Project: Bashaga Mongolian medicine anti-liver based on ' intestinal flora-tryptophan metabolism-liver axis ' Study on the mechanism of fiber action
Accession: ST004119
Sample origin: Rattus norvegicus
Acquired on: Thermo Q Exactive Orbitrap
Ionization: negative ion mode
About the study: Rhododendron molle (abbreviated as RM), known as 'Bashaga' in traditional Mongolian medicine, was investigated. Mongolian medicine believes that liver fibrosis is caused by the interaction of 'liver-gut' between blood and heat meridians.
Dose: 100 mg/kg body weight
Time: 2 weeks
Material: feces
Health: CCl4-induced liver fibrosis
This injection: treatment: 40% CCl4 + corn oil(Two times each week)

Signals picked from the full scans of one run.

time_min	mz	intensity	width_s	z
7.29	511.2727	3.5e5	12	-
7.29	195.8958	3.4e5	6	-
7.29	885.5033	2.0e5	10	-
7.29	453.3217	1.7e5	13	-
7.29	537.2144	1.5e5	15	-
7.29	535.3277	1.1e5	17	-
7.29	525.2869	1.1e5	17	-
7.29	591.1355	9.8e4	15	-
7.32	571.1963	4.7e5	13	-
7.32	544.1765	4.6e5	10	-
7.32	126.9036	3.5e5	10	-
7.32	900.4917	3.5e5	10	-
7.32	517.1547	3.2e5	15	-
7.32	501.3213	3.1e5	10	-
7.32	539.2157	3.1e5	15	-
7.32	934.6156	3.0e5	10	-
7.32	197.8889	2.5e5	84	-
7.32	375.1788	2.0e5	10	-
7.32	531.2023	1.6e5	15	-
7.32	216.0125	8.8e4	275	-
7.32	170.8698	6.2e4	36	-
7.36	554.1235	4.8e5	8	1
7.36	552.1266	4.6e5	17	-
7.36	518.1458	4.4e5	15	-
7.36	134.8638	4.1e5	21	-
7.36	164.8350	3.7e5	8	-
7.36	277.1805	3.4e5	6	-
7.36	434.0526	3.3e5	11	-
7.36	559.1968	2.8e5	19	1
7.36	576.1864	2.7e5	13	-
7.36	139.8715	2.3e5	9	-
7.36	475.2471	2.3e5	13	-
7.36	589.3331	2.0e5	6	-
7.36	544.2498	1.8e5	15	-
7.36	313.2382	1.6e5	11	-
7.36	521.2423	1.5e5	15	-
7.36	523.3636	1.5e5	54	-
7.36	171.0189	1.2e5	173	-
7.39	552.1075	2.4e5	6	-
7.39	527.2599	2.0e5	17	-
